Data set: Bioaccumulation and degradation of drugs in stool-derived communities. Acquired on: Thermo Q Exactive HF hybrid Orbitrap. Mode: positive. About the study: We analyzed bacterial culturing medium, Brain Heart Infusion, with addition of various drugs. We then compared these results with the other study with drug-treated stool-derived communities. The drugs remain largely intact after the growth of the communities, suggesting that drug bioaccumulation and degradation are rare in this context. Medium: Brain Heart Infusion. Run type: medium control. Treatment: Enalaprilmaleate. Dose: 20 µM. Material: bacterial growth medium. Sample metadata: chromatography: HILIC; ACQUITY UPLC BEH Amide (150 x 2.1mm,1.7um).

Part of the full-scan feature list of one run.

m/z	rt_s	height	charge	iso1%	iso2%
228.1230	28	5.3e5	-	-	-
147.0916	28	4.9e5	-	-	-
74.0605	29	5.0e5	-	-	-
239.0114	29	4.8e5	-	-	-
338.3417	29	3.6e5	-	-	-
315.1915	29	8.5e5	-	-	-
230.1752	29	7.7e5	-	-	-
327.1913	29	7.4e5	-	-	-
64.0163	29	4.4e5	-	-	-
301.1758	30	1.4e6	-	-	-
216.1594	30	7.8e5	-	-	-
297.0532	30	7.6e5	-	-	-
214.1071	30	6.3e5	-	-	-
442.9834	30	5.6e5	-	-	-
537.5353	30	4.5e5	-	-	-
342.9311	30	4.5e5	-	-	-
265.0146	30	3.6e5	-	-	-
197.0008	30	4.4e6	-	-	-
303.0426	30	1.1e6	-	-	-
199.0011	30	1.0e6	-	-	-
340.2231	30	9.2e5	-	-	-
407.9463	30	5.5e5	-	-	-
173.9851	30	5.3e5	-	-	-
262.1074	30	3.9e5	-	-	-
155.9742	30	1.7e6	-	-	-
264.1594	30	6.9e5	-	-	-
384.3473	30	5.0e5	-	-	-
156.0656	30	4.9e5	-	-	-
214.1436	30	4.4e5	-	-	-
115.0949	30	3.3e5	-	-	-
89.5071	31	1.2e6	-	-	-
110.5220	31	1.2e6	-	-	-
109.0226	31	8.3e5	-	-	-
60.0449	31	4.5e6	-	-	-
125.0711	31	4.3e6	-	-	-
164.0706	31	2.3e6	-	-	-
144.1019	31	1.8e6	-	-	-
155.0815	31	1.7e6	-	-	-
111.0204	31	1.6e6	-	-	-
166.0975	31	1.3e6	-	-	-
326.2074	31	5.9e5	-	-	-
215.1390	31	4.6e5	-	-	-
99.5126	31	3.5e5	-	-	-
162.0662	32	4.2e6	1	9	-
309.0869	32	4.2e6	1	16	-
114.0915	32	3.7e6	-	-	-
124.0871	32	3.4e6	1	8	-
257.1859	32	3.4e6	1	15	-
116.0708	32	2.0e6	-	-	-
185.1284	32	1.9e6	1	10	-
236.1280	32	1.9e6	1	18	-
326.0798	32	1.9e6	-	-	-
121.0762	32	1.8e6	-	-	-
271.2016	32	1.8e6	1	18	-
239.1390	32	1.2e6	-	-	-
398.2284	32	1.1e6	-	-	-
158.1176	32	1.0e6	-	-	-
206.1289	32	7.4e5	-	-	-
390.2389	32	7.4e5	-	-	-
212.1282	32	6.8e5	-	-	-
287.1599	32	6.7e5	-	-	-
265.1546	32	6.5e5	-	-	-
158.1540	32	5.2e5	-	-	-
303.0096	32	5.2e5	-	-	-
373.9620	32	4.2e5	-	-	-
367.1065	32	4.1e5	-	-	-
356.2544	32	3.1e6	1	21	-
188.1281	32	2.0e6	-	-	-
97.0399	32	1.8e6	-	-	-
112.0759	32	1.8e6	-	-	-
285.1439	32	1.7e6	-	-	-
212.0917	32	1.2e6	-	-	-
98.0603	32	1.2e6	-	-	-
275.1389	32	1.0e6	1	27	-
310.0482	32	9.9e5	-	-	-
312.0642	32	9.6e5	-	-	-
211.1078	32	6.9e5	-	-	-
291.1703	32	6.6e5	-	-	-
273.1446	32	6.5e5	-	-	-
343.2231	32	6.1e5	-	-	-
223.1076	32	5.5e5	-	-	-
226.1073	32	5.4e5	-	-	-
324.1917	32	5.3e5	-	-	-
410.2282	32	5.3e5	-	-	-
279.1703	32	5.1e5	-	-	-
321.1810	32	4.3e5	-	-	-
99.0141	32	4.2e5	-	-	-
81.0174	32	4.3e6	-	-	-
169.0971	32	3.3e6	-	-	-
231.1164	32	2.1e6	-	-	-
169.0607	32	1.7e6	-	-	-
152.0342	32	1.5e6	-	-	-
227.0112	32	1.3e6	-	-	-
452.1827	32	1.1e6	-	-	-
171.1127	32	1.1e6	-	-	-
342.2386	32	1.0e6	-	-	-
182.0812	32	9.3e5	-	-	-
116.0820	32	6.7e5	-	-	-
300.1344	32	6.6e5	-	-	-
475.2583	32	3.6e5	-	-	-
229.1548	32	3.1e5	-	-	-
384.2127	33	4.3e6	1	20	-
167.0816	33	2.0e6	-	-	-
301.2123	33	1.8e6	-	-	-
230.1388	33	1.6e6	-	-	-
241.0269	33	1.1e6	-	-	-
243.1703	33	9.3e5	-	-	-
269.1860	33	4.5e5	-	-	-
213.1233	33	4.1e5	-	-	-
256.1754	33	3.6e5	-	-	-
128.5138	33	4.2e6	-	-	-
196.9565	33	4.1e6	-	-	-
117.0059	33	4.1e6	-	-	-
166.0863	33	3.5e6	-	-	-
217.9772	33	3.4e6	-	-	-
175.9827	33	2.8e6	-	-	-
154.0863	33	2.8e6	-	-	-
319.1862	33	2.6e6	-	-	-
453.3070	33	1.4e6	-	-	-
273.1808	33	1.2e6	-	-	-
194.1289	33	1.2e6	-	-	-
199.1441	33	1.2e6	-	-	-
172.0968	33	1.1e6	-	-	-
398.2643	33	1.0e6	-	-	-
198.1125	33	8.7e5	-	-	-
180.9417	33	8.4e5	-	-	-
357.8946	33	7.7e5	-	-	-
126.0915	33	7.1e5	-	-	-
406.1953	33	6.6e5	-	-	-
275.1601	33	6.3e5	-	-	-
344.2280	33	5.8e5	-	-	-
150.0584	33	5.8e5	-	-	-
180.1131	33	5.5e5	-	-	-
136.0618	33	4.7e5	-	-	-
174.1125	33	3.9e5	-	-	-
312.1916	33	3.4e5	-	-	-
207.0878	33	3.2e5	-	-	-
252.1230	34	3.9e6	1	19	-
287.1965	34	3.6e6	-	-	-
365.9029	34	2.6e6	-	-	-
289.9779	34	2.0e6	-	-	-
134.9563	34	1.8e6	-	-	-
158.0634	34	1.7e6	-	-	-
199.1886	34	1.2e6	-	-	-
248.9513	34	1.1e6	-	-	-
305.1706	34	8.8e5	-	-	-
94.5514	34	6.6e5	-	-	-
147.0074	34	3.3e6	-	-	-
204.9618	34	8.3e5	-	-	-
178.0895	34	4.6e6	-	-	-
255.9630	35	1.9e6	-	-	-
254.9646	35	4.5e6	-	-	-
326.9655	35	3.5e6	-	-	-
145.9857	35	3.3e6	-	-	-
143.9901	35	2.1e6	-	-	-
145.4895	35	1.3e6	-	-	-
63.0070	35	2.2e6	-	-	-
165.5012	35	2.2e6	-	-	-
246.9309	35	1.3e6	-	-	-
223.9681	36	1.5e6	-	-	-
153.9930	36	1.4e6	-	-	-
64.2395	36	1.2e6	-	-	-
62.9904	36	3.6e6	-	-	-
402.8900	36	3.1e6	-	-	-
65.9940	36	2.2e6	-	-	-
101.0034	36	3.6e6	-	-	-
161.0268	36	2.6e6	-	-	-
273.1810	37	1.3e6	-	-	-
62.0190	37	3.6e6	-	-	-
399.1890	38	3.4e6	-	-	-
221.9731	38	2.6e6	-	-	-
146.0601	38	2.1e6	-	-	-
134.9564	38	1.7e6	-	-	-
115.0504	38	1.4e6	-	-	-
181.0972	38	1.2e6	-	-	-
223.9685	39	9.7e5	-	-	-
273.9501	40	4.2e6	-	-	-
365.9028	40	1.7e6	-	-	-
204.1231	40	1.4e6	-	-	-
94.5516	40	1.1e6	-	-	-
477.1320	40	3.1e6	-	-	-
234.1489	40	3.0e6	-	-	-
339.1373	40	2.3e6	-	-	-
197.1285	40	1.3e6	-	-	-
176.9508	40	1.2e6	-	-	-
94.3024	40	3.7e6	-	-	-
138.0914	40	3.1e6	-	-	-
91.0546	40	1.8e6	-	-	-
494.1220	41	2.5e6	-	-	-
111.0205	41	1.1e6	-	-	-
186.0761	41	5.8e5	-	-	-
218.1387	41	4.2e6	-	-	-
167.0815	41	3.9e6	-	-	-
363.1913	41	1.8e6	-	-	-
467.1034	41	9.3e5	-	-	-
221.9679	42	1.0e6	-	-	-
590.2157	42	6.5e5	-	-	-
183.1129	42	4.1e6	-	-	-
236.9626	42	3.7e6	-	-	-
117.0059	42	2.9e6	-	-	-
